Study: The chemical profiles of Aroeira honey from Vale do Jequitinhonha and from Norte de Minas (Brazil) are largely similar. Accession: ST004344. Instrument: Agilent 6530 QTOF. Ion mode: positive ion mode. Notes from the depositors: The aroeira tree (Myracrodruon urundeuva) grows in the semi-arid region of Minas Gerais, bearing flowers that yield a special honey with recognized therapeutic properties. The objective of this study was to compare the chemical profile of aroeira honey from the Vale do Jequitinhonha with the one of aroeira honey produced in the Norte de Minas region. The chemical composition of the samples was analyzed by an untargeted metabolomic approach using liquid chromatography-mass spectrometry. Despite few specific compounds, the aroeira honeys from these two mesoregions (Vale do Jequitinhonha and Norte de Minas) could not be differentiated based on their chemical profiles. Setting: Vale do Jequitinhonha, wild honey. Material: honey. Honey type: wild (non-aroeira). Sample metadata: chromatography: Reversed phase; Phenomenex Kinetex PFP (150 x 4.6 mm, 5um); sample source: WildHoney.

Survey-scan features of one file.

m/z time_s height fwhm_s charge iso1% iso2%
149.059 515 2.0e3 11 - - -
130.066 515 1.9e3 6 - - -
205.098 515 1.7e3 4 - - -
255.271 515 1.2e3 4 - - -
123.116 515 1.0e3 4 - - -
315.157 516 1.9e3 13 - - -
142.066 516 1.2e3 5 - - -
297.031 516 1.2e3 12 - - -
261.045 516 1.2e3 4 - - -
170.060 516 2.4e3 5 - - -
143.073 516 2.4e3 5 - - -
429.167 516 1.4e3 6 - - -
134.893 516 1.4e3 8 - - -
317.113 516 1.4e3 10 - - -
116.976 517 2.7e3 23 - - -
375.158 517 1.2e3 3 - - -
145.088 517 1.1e3 2 - - -
231.079 517 1.1e3 8 - - -
465.187 517 3.2e3 7 1 41 -
249.087 517 2.7e3 4 - - -
247.108 517 1.0e3 5 - - -
151.113 517 9.9e2 13 - - -
234.147 518 1.5e3 12 - - -
303.144 518 1.4e3 6 - - -
176.070 518 3.3e3 4 - - -
365.133 518 2.9e3 7 - - -
158.060 518 2.9e3 4 - - -
324.218 519 1.3e3 4 - - -
331.131 519 1.2e3 13 - - -
384.157 519 1.2e3 2 - - -
207.032 519 1.0e3 3 - - -
347.124 519 1.6e3 10 - - -
121.101 519 1.0e3 6 - - -
201.123 519 1.0e3 10 - - -
186.149 520 1.4e3 12 - - -
166.961 520 1.2e3 4 - - -
311.141 520 1.1e3 8 - - -
154.973 520 9.9e2 4 - - -
223.064 520 1.1e3 6 - - -
134.061 520 1.1e3 6 - - -
313.177 521 1.3e3 12 - - -
149.093 521 1.0e3 5 - - -
320.187 521 3.7e3 5 - - -
334.108 521 1.8e3 36 - - -
347.128 521 1.7e3 5 - - -
293.152 521 1.6e3 5 - - -
405.166 521 1.5e3 5 - - -
122.966 521 1.1e3 6 - - -
338.342 521 9.7e2 15 - - -
357.114 522 1.4e3 6 - - -
141.002 522 1.3e3 22 - - -
229.069 522 1.2e3 13 - - -
167.034 522 1.2e3 5 - - -
150.114 523 1.5e3 22 - - -
335.104 523 1.1e3 4 - - -
297.241 524 1.6e3 7 - - -
116.070 524 1.0e3 18 - - -
225.111 524 9.7e2 6 - - -
344.148 525 1.7e3 5 - - -
207.032 525 1.4e3 13 - - -
174.991 525 1.0e3 5 - - -
341.265 525 1.0e3 7 - - -
245.080 525 9.5e2 4 - - -
375.127 526 1.5e3 7 - - -
132.102 526 1.3e3 17 - - -
317.115 526 1.1e3 13 - - -
349.100 526 1.3e3 11 - - -
345.151 526 1.1e3 8 - - -
304.118 526 1.0e3 4 - - -
293.100 527 2.9e3 4 - - -
351.102 527 1.7e3 12 - - -
217.107 527 1.4e3 11 - - -
411.164 527 1.3e3 6 - - -
136.113 527 1.3e3 23 - - -
155.155 527 3.1e3 13 - - -
122.055 527 1.6e3 8 - - -
116.932 527 1.5e3 16 - - -
283.062 527 1.4e3 6 - - -
356.153 528 2.4e3 5 - - -
372.173 528 1.5e3 8 - - -
358.152 528 1.3e3 6 - - -
265.025 528 1.3e3 15 - - -
376.196 528 1.2e3 4 - - -
552.967 528 1.2e3 3 - - -
216.979 528 1.1e3 19 - - -
556.966 528 9.8e2 3 - - -
359.132 528 2.8e3 5 - - -
283.067 528 1.7e3 6 - - -
463.173 528 1.3e3 11 - - -
554.970 528 1.1e3 5 - - -
311.149 529 2.3e3 6 - - -
365.132 529 1.9e3 6 - - -
347.086 529 1.6e3 30 - - -
347.123 529 1.5e3 12 - - -
109.075 529 1.3e3 5 - - -
357.159 529 1.1e3 3 - - -
193.928 529 1.0e3 14 - - -
110.067 529 1.0e3 4 - - -
234.147 529 1.5e3 5 - - -
129.102 529 1.5e3 8 - - -
348.107 529 1.4e3 4 - - -
234.150 530 1.5e3 13 - - -
300.181 530 1.0e3 7 - - -
249.008 531 1.9e3 7 - - -
123.115 531 9.8e2 3 - - -
341.268 531 9.5e2 9 - - -
431.182 531 3.4e3 4 1 33 -
277.156 531 3.0e3 4 - - -
321.094 531 1.7e3 6 - - -
136.077 531 1.4e3 7 - - -
357.117 532 2.4e3 10 - - -
429.168 532 2.2e3 8 1 30 -
227.029 532 1.1e3 5 - - -
211.147 532 1.0e3 7 - - -
165.055 532 3.3e3 5 - - -
362.197 532 2.0e3 4 - - -
261.131 532 1.9e3 11 - - -
389.172 532 1.0e3 3 - - -
187.037 532 9.6e2 4 - - -
329.172 533 2.4e3 12 - - -
271.088 533 1.5e3 4 - - -
138.062 533 1.4e3 6 - - -
221.013 533 1.3e3 5 - - -
167.033 533 9.6e2 5 - - -
144.101 533 1.1e3 10 - - -
232.095 533 1.0e3 5 - - -
243.941 533 1.0e3 69 - - -
264.143 534 9.9e2 4 - - -
196.096 534 1.6e3 4 - - -
267.115 534 1.5e3 4 - - -
351.103 534 1.1e3 6 - - -
150.115 534 1.0e3 2 - - -
267.064 534 1.0e3 27 - - -
149.062 535 1.6e3 4 - - -
347.086 535 1.3e3 3 - - -
144.081 535 1.2e3 5 - - -
376.102 535 3.8e3 6 1 34 -
186.148 535 1.3e3 7 - - -
107.049 536 1.9e3 4 - - -
138.965 536 1.1e3 10 - - -
277.172 536 1.0e3 4 - - -
359.133 536 2.1e3 6 - - -
293.100 536 1.9e3 4 - - -
365.152 536 9.9e2 4 - - -
344.227 537 1.2e3 4 - - -
327.203 537 2.8e3 6 - - -
327.201 538 3.0e3 5 - - -
105.046 538 2.1e3 5 - - -
104.050 538 3.9e3 5 - - -
146.777 538 1.1e3 5 - - -
450.243 538 1.0e3 4 - - -
101.039 539 1.6e3 4 - - -
103.054 539 1.5e3 6 - - -
168.042 539 1.4e3 4 - - -
305.157 539 1.3e3 4 - - -
204.065 539 1.3e3 4 - - -
116.051 539 9.9e2 6 - - -
153.131 540 1.4e3 5 - - -
273.102 540 3.6e3 4 - - -
135.117 540 2.0e3 5 - - -
116.931 540 1.2e3 7 - - -
325.074 540 1.0e3 4 - - -
153.128 541 1.8e3 4 - - -
180.102 541 1.5e3 4 - - -
303.106 541 2.2e3 5 - - -
127.037 542 1.0e3 8 - - -
261.045 542 1.1e3 3 - - -
363.163 543 3.1e3 4 - - -
245.136 543 2.5e3 6 - - -
376.103 543 2.3e3 4 - - -
152.981 543 1.1e3 15 - - -
245.139 543 2.1e3 5 - - -
245.098 543 9.9e2 5 - - -
255.268 543 9.6e2 5 - - -
186.148 544 1.4e3 6 - - -
375.128 544 1.3e3 5 - - -
313.177 544 1.2e3 4 - - -
374.185 544 1.1e3 5 - - -
110.072 544 1.1e3 16 - - -
449.190 544 1.1e3 4 - - -
127.040 544 1.0e3 6 - - -
407.240 544 1.3e3 4 - - -
273.221 544 1.1e3 11 - - -
109.078 544 1.1e3 3 - - -
305.146 545 3.0e3 4 - - -
265.027 545 1.2e3 13 - - -
122.968 545 1.0e3 25 - - -
275.147 545 3.0e3 4 - - -
236.164 545 1.4e3 6 - - -
279.161 545 1.1e3 9 - - -
134.943 545 9.6e2 13 - - -
109.029 546 1.8e3 6 - - -
273.186 546 1.4e3 7 - - -
924.011 546 1.2e3 6 - - -
449.197 546 1.0e3 5 - - -
343.132 546 1.0e3 3 - - -
267.119 546 1.8e3 5 - - -
138.057 546 1.1e3 7 - - -
127.075 546 1.1e3 5 - - -
317.116 546 1.0e3 3 - - -
120.081 547 1.9e3 7 - - -
167.106 547 9.5e2 2 - - -
357.116 547 3.1e3 7 - - -
366.116 547 2.2e3 5 - - -
344.135 547 2.1e3 5 - - -
132.102 547 1.3e3 8 - - -
141.959 547 1.2e3 24 - - -
265.021 547 1.1e3 4 - - -
347.121 548 1.6e3 9 - - -
320.186 548 1.5e3 4 - - -
382.147 548 1.4e3 22 - - -
353.303 548 1.2e3 14 - - -
127.037 548 1.1e3 3 - - -
216.980 548 1.0e3 18 - - -
343.137 548 1.7e3 4 - - -
186.151 548 1.1e3 8 - - -
199.028 548 1.0e3 8 - - -
124.038 549 1.2e3 5 - - -
313.176 549 1.1e3 11 - - -
194.120 549 1.0e3 4 - - -
403.155 549 9.5e2 5 - - -
377.142 549 1.8e3 4 - - -
107.050 549 1.7e3 6 - - -
133.101 549 1.3e3 6 - - -
361.139 549 1.2e3 9 - - -
233.137 549 9.9e2 16 - - -
128.143 549 9.5e2 21 - - -
215.126 550 2.0e3 7 - - -
271.084 550 2.0e3 4 - - -
149.061 550 1.7e3 14 - - -
365.108 550 1.3e3 8 - - -
103.054 550 1.2e3 7 - - -
217.104 550 1.0e3 4 - - -
379.150 550 3.6e3 6 1 29 -
127.008 550 1.2e3 3 - - -
136.114 550 1.1e3 13 - - -
393.297 551 2.4e3 29 - - -
209.085 551 2.3e3 3 - - -
176.986 551 2.1e3 5 - - -
305.159 551 1.6e3 19 - - -
347.084 551 1.5e3 11 - - -
253.053 551 1.4e3 5 - - -
123.118 551 1.2e3 10 - - -
119.086 551 1.1e3 12 - - -
356.076 551 1.0e3 5 - - -
311.136 551 1.0e3 4 - - -
373.184 551 3.5e3 9 - - -
107.085 551 3.5e3 3 - - -
461.243 551 3.4e3 3 - - -
445.265 551 2.0e3 4 - - -
109.102 551 1.9e3 7 - - -
105.069 551 1.6e3 8 - - -
250.075 551 1.6e3 5 - - -
111.084 551 1.5e3 5 - - -
111.012 551 1.3e3 5 - - -
143.001 551 1.3e3 4 - - -
239.115 551 1.2e3 4 - - -
383.301 551 1.2e3 3 - - -
453.212 552 2.5e3 3 - - -
325.073 552 2.4e3 3 - - -
247.094 552 2.3e3 5 - - -
263.072 552 2.2e3 4 - - -
190.112 552 1.4e3 2 - - -
142.085 552 1.3e3 3 - - -
387.164 552 1.2e3 12 - - -
141.003 552 1.1e3 12 - - -
243.022 552 1.0e3 3 - - -
258.123 552 1.0e3 3 - - -
309.132 552 2.5e3 8 - - -
265.022 552 1.6e3 4 - - -
310.129 552 1.5e3 8 - - -
126.968 552 1.1e3 46 - - -
441.298 552 1.1e3 30 - - -
229.097 553 2.1e3 3 - - -
289.126 553 1.8e3 8 - - -
214.156 553 3.5e3 4 - - -
261.130 553 1.9e3 35 - - -
322.201 553 1.9e3 11 - - -
391.285 554 2.2e3 38 - - -
427.141 554 1.5e3 5 - - -
245.137 554 1.5e3 12 - - -
412.166 554 1.4e3 3 - - -
121.099 554 1.0e3 8 - - -
279.159 554 1.4e3 13 - - -
111.045 554 1.0e3 17 - - -
149.095 554 9.5e2 5 - - -
345.150 555 2.1e3 4 - - -
128.956 555 1.3e3 8 - - -
431.178 555 1.0e3 3 - - -
267.114 555 2.6e3 4 - - -
225.110 555 1.5e3 5 - - -
152.903 555 1.4e3 53 - - -
127.074 555 1.3e3 20 - - -
158.097 555 1.2e3 16 - - -
141.037 555 1.1e3 19 - - -
204.889 555 1.1e3 6 - - -
188.071 556 2.8e3 9 - - -
319.173 556 2.1e3 5 - - -
223.065 556 1.3e3 12 - - -
207.092 556 1.3e3 3 - - -
349.102 556 1.3e3 4 - - -
134.941 556 1.1e3 6 - - -
315.156 556 1.7e3 16 - - -
411.198 556 1.4e3 7 - - -
113.966 556 1.2e3 4 - - -
167.034 556 1.2e3 17 - - -
105.034 557 1.2e3 6 - - -
215.083 557 1.1e3 7 - - -
309.126 557 1.1e3 3 - - -
289.163 557 2.6e3 6 - - -
329.173 557 2.1e3 24 - - -
325.271 557 1.2e3 8 - - -
109.072 557 1.2e3 5 - - -
943.993 558 1.5e3 7 - - -
127.039 558 1.4e3 12 - - -
186.148 558 1.3e3 5 - - -
351.091 558 1.3e3 11 - - -
137.963 558 1.2e3 8 - - -
170.062 558 1.5e3 6 - - -
109.076 558 1.3e3 13 - - -
265.025 558 1.2e3 5 - - -
162.111 558 1.1e3 9 - - -
376.102 559 2.7e3 6 - - -
389.176 559 1.2e3 5 - - -
307.177 560 3.3e3 4 1 23 -
241.944 560 2.6e3 185 - - -
130.065 560 1.5e3 6 - - -
289.122 560 1.1e3 7 - - -
326.143 561 3.2e3 6 1 24 -
347.083 561 1.8e3 11 - - -
441.803 561 1.6e3 18 - - -
327.141 561 1.4e3 6 - - -
399.127 561 1.4e3 31 - - -
143.072 561 1.3e3 3 - - -
335.103 561 1.2e3 8 - - -
114.066 561 1.0e3 9 - - -
347.123 561 3.8e3 6 1 30 -
286.203 561 3.0e3 3 - - -
403.157 561 1.5e3 9 - - -
179.071 561 1.4e3 12 - - -
289.126 561 1.1e3 5 - - -
122.970 561 1.1e3 4 - - -
365.105 561 1.0e3 6 - - -
122.055 561 1.0e3 15 - - -
311.140 561 9.6e2 12 - - -
169.078 562 1.3e3 9 - - -
171.092 562 1.1e3 6 - - -
429.241 562 9.8e2 20 - - -
149.058 562 1.7e3 5 - - -
110.071 562 1.4e3 15 - - -
116.071 562 1.2e3 9 - - -
265.022 562 1.0e3 8 - - -
130.030 562 1.0e3 4 - - -
153.138 562 1.0e3 21 - - -
463.172 563 2.0e3 15 1 37 -
137.061 563 1.2e3 5 - - -
282.097 563 1.0e3 12 - - -
319.141 563 1.2e3 4 - - -
201.122 563 1.1e3 16 - - -
131.165 563 9.4e2 6 - - -
371.229 564 2.6e3 5 - - -
371.168 564 1.7e3 7 - - -
343.135 564 1.4e3 8 - - -
308.131 564 1.4e3 6 - - -
349.185 564 1.1e3 15 - - -
201.126 564 1.1e3 11 - - -
139.075 564 1.9e3 16 - - -
388.254 564 1.3e3 3 - - -
382.150 565 1.7e3 15 - - -
161.057 565 1.3e3 4 - - -
158.154 565 1.2e3 20 - - -
135.080 565 1.1e3 7 - - -
166.959 565 1.0e3 8 - - -
273.126 565 1.6e3 3 - - -
446.797 566 1.1e3 26 - - -
118.066 566 1.6e3 5 - - -
216.126 566 1.4e3 13 - - -
323.114 566 1.3e3 5 - - -
257.132 566 1.2e3 16 - - -
124.037 566 1.2e3 16 - - -
275.108 566 1.1e3 5 - - -
167.037 566 9.9e2 11 - - -
141.002 567 1.1e3 3 - - -
277.133 567 1.2e3 4 - - -
161.054 568 1.8e3 3 - - -
349.102 568 1.5e3 6 - - -
207.033 568 1.4e3 27 - - -
251.120 568 1.2e3 6 - - -
407.190 569 2.6e3 4 - - -
283.172 569 9.8e2 6 - - -
411.158 569 1.4e3 4 - - -
345.153 569 1.2e3 4 - - -
209.113 569 9.6e2 5 - - -
243.942 569 9.5e2 24 - - -
152.981 570 1.6e3 4 - - -
218.083 570 1.1e3 4 - - -
194.119 570 1.3e3 6 - - -
334.201 570 9.9e2 7 - - -
116.976 571 2.3e3 35 - - -
141.002 571 1.1e3 24 - - -
